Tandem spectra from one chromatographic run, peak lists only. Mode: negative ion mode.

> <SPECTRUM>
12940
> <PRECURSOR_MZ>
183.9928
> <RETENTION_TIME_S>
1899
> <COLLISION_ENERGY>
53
"M/Z","Height"
"68.996","100"
"69.999","44"
"91.989","4"
"112.987","11"
"113.990","23"

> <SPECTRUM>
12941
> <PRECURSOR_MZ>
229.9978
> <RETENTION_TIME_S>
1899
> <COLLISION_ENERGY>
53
"M/Z","Height"
"68.996","100"
"69.999","38"
"91.989","5"
"112.987","16"
"113.990","13"
"183.993","6"

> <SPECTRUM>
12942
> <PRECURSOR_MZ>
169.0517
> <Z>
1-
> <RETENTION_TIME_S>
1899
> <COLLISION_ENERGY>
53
"M/Z","Height"
"67.019","38"
"83.014","100"
"85.030","60"
"107.051","43"
"169.052","61"

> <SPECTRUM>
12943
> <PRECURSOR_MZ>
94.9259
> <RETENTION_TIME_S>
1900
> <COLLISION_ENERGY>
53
"M/Z","Height"
"67.089","41"
"72.961","40"
"91.991","100"
"94.926","97"

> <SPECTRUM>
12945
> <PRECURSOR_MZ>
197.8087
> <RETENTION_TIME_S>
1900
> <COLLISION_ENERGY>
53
"M/Z","Height"
"61.988","91"
"91.990","100"
"106.041","41"
"162.840","75"

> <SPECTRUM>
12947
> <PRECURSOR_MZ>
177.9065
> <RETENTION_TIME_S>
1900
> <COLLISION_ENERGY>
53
"M/Z","Height"
"61.988","100"
"76.876","17"
"91.989","36"
"91.994","38"

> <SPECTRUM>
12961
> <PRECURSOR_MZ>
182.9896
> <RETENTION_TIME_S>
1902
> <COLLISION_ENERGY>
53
"M/Z","Height"
"68.996","100"
"112.987","27"

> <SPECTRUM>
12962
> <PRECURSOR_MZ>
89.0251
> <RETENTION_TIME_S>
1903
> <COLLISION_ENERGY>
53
"M/Z","Height"
"51.311","7"
"52.213","7"
"58.110","7"
"70.192","8"
"75.615","9"
"76.043","10"
"83.758","8"
"89.025","100"

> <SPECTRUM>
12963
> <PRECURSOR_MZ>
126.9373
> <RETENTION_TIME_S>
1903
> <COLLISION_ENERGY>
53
"M/Z","Height"
"68.215","7"
"71.316","6"
"82.947","100"
"102.782","6"
"104.540","8"
"111.213","7"

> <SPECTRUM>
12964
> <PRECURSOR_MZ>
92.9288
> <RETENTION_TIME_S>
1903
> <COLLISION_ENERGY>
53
"M/Z","Height"
"64.007","32"
"65.015","100"
"65.999","22"
"92.929","69"

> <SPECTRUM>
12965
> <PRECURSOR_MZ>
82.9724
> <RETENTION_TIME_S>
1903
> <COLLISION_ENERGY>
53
"M/Z","Height"
"54.176","82"
"56.754","98"
"58.470","88"
"61.586","92"
"64.937","95"
"74.626","96"
"76.903","100"

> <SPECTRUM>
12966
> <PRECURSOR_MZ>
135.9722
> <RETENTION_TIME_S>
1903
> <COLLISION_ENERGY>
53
"M/Z","Height"
"61.988","100"
"79.185","5"
"80.793","5"
"135.973","14"

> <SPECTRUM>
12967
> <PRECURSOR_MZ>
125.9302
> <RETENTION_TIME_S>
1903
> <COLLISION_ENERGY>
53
"M/Z","Height"
"65.279","32"
"74.557","31"
"79.194","32"
"91.992","62"
"102.764","44"
"102.977","37"
"125.930","100"

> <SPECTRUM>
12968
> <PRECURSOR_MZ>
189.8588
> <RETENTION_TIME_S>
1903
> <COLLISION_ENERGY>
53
"M/Z","Height"
"54.918","20"
"61.988","100"
"91.991","22"
"143.867","42"
"161.877","35"
"176.843","21"

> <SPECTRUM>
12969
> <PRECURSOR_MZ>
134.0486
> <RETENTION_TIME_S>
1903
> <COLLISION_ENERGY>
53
"M/Z","Height"
"51.036","20"
"90.010","31"
"91.992","31"
"134.049","100"

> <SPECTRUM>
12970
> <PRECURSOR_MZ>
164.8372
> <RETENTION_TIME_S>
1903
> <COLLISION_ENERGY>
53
"M/Z","Height"
"61.988","100"
"68.889","54"
"91.993","65"
"137.977","65"

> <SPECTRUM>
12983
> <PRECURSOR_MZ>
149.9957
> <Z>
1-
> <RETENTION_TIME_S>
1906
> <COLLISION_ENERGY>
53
"M/Z","Height"
"51.256","22"
"59.631","20"
"62.244","19"
"65.877","20"
"66.526","22"
"80.214","25"
"106.006","50"
"149.996","100"

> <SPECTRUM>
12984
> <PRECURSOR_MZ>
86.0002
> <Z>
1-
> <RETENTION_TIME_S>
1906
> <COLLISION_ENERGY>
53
"M/Z","Height"
"50.681","4"
"51.333","4"
"51.436","4"
"53.417","4"
"57.197","5"
"59.691","4"
"63.074","4"
"65.428","5"
"79.723","5"
"86.000","100"

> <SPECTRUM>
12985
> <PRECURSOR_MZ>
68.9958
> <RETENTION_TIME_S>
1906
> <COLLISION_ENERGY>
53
"M/Z","Height"
"55.599","93"
"58.778","100"
"59.036","93"
"59.098","93"
"59.229","97"
"65.059","94"

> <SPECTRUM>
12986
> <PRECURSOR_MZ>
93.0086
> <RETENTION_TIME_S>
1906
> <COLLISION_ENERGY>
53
"M/Z","Height"
"65.015","100"
"65.999","36"
"71.963","19"
"93.010","97"

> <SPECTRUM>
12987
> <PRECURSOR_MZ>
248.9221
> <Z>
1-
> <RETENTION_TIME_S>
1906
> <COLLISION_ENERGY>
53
"M/Z","Height"
"61.988","29"
"91.990","26"
"99.927","100"
"112.897","30"
"171.109","28"

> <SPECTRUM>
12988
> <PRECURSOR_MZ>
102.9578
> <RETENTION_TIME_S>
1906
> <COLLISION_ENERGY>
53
"M/Z","Height"
"59.014","100"
"60.097","53"
"61.432","59"
"86.209","64"
"86.519","67"

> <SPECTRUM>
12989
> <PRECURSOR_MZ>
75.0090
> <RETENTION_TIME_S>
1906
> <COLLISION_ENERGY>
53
"M/Z","Height"
"51.239","27"
"57.604","28"
"60.776","29"
"68.941","26"
"70.660","27"
"72.384","28"
"75.009","100"

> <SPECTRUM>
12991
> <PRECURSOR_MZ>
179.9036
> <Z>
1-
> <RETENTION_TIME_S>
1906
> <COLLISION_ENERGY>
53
"M/Z","Height"
"57.110","27"
"60.983","21"
"61.988","100"
"62.747","27"
"77.340","24"
"86.393","25"
"104.612","28"
"136.327","29"
"163.020","34"

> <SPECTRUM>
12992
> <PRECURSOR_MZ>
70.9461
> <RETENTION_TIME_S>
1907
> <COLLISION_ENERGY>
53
"M/Z","Height"
"57.500","84"
"59.024","84"
"60.256","100"
"65.760","87"

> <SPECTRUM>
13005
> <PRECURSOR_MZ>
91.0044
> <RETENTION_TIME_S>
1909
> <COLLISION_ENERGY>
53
"M/Z","Height"
"51.800","74"
"62.727","100"
"63.405","86"
"67.038","98"

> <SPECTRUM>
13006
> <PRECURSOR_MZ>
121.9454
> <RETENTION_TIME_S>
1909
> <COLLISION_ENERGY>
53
"M/Z","Height"
"61.988","100"

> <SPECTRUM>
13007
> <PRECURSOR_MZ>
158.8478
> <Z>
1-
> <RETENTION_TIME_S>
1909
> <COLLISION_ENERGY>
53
"M/Z","Height"
"55.016","85"
"112.696","100"

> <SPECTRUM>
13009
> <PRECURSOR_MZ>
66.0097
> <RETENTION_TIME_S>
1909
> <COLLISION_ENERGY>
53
"M/Z","Height"
"51.841","1"
"66.010","100"

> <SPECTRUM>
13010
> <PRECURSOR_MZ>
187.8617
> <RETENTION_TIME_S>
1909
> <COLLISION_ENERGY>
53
"M/Z","Height"
"59.043","13"
"61.988","100"
"83.998","15"
"91.990","31"
"141.869","51"
"159.879","39"

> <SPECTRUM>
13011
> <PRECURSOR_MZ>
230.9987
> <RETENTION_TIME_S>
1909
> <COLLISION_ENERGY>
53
"M/Z","Height"
"68.996","100"
"91.991","31"
"110.126","14"
"117.985","14"
"178.834","16"

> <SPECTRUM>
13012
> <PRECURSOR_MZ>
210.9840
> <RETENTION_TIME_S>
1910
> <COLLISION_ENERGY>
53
"M/Z","Height"
"56.208","77"
"61.679","71"
"91.047","85"
"108.590","77"
"112.180","94"
"134.243","100"

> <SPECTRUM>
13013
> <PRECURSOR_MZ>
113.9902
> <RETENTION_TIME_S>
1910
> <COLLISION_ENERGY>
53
"M/Z","Height"
"68.996","99"
"69.999","100"
"90.930","60"
"91.990","97"

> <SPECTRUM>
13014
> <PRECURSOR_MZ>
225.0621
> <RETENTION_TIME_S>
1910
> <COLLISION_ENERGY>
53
"M/Z","Height"
"91.990","100"
"156.954","69"
"159.175","58"
"170.858","57"

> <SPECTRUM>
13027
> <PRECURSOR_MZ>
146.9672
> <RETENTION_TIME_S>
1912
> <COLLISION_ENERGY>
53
"M/Z","Height"
"61.988","100"

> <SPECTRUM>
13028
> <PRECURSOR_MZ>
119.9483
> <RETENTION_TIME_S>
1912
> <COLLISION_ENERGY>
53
"M/Z","Height"
"61.988","100"

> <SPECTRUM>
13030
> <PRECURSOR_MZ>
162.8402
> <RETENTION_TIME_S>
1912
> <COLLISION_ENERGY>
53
"M/Z","Height"
"61.988","100"
"91.989","5"
"162.840","12"

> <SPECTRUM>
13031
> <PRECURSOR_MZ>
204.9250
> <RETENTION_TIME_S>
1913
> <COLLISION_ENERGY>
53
"M/Z","Height"
"54.984","8"
"61.988","100"
"66.881","9"
"91.990","22"
"91.995","10"
"125.867","10"

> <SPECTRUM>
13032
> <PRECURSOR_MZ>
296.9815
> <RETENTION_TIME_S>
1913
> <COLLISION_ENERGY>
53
"M/Z","Height"
"68.996","100"
"79.958","25"
"81.963","25"
"119.052","27"
"150.910","34"
"183.013","67"

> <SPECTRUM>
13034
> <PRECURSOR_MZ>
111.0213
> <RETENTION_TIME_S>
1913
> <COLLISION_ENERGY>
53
"M/Z","Height"
"60.866","61"
"74.477","59"
"79.967","59"
"91.989","100"
"91.994","72"

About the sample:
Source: Mus musculus
MS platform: Thermo Q Exactive Orbitrap
Preparation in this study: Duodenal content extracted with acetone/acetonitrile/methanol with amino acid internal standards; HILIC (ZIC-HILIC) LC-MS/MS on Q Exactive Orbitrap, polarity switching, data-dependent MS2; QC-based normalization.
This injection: time: 4 h after injection; material: duodenum intestinal content; treatment: intracerebroventricular leptin; dose: 3 µg per mouse; sample source: Intestinal content
Study: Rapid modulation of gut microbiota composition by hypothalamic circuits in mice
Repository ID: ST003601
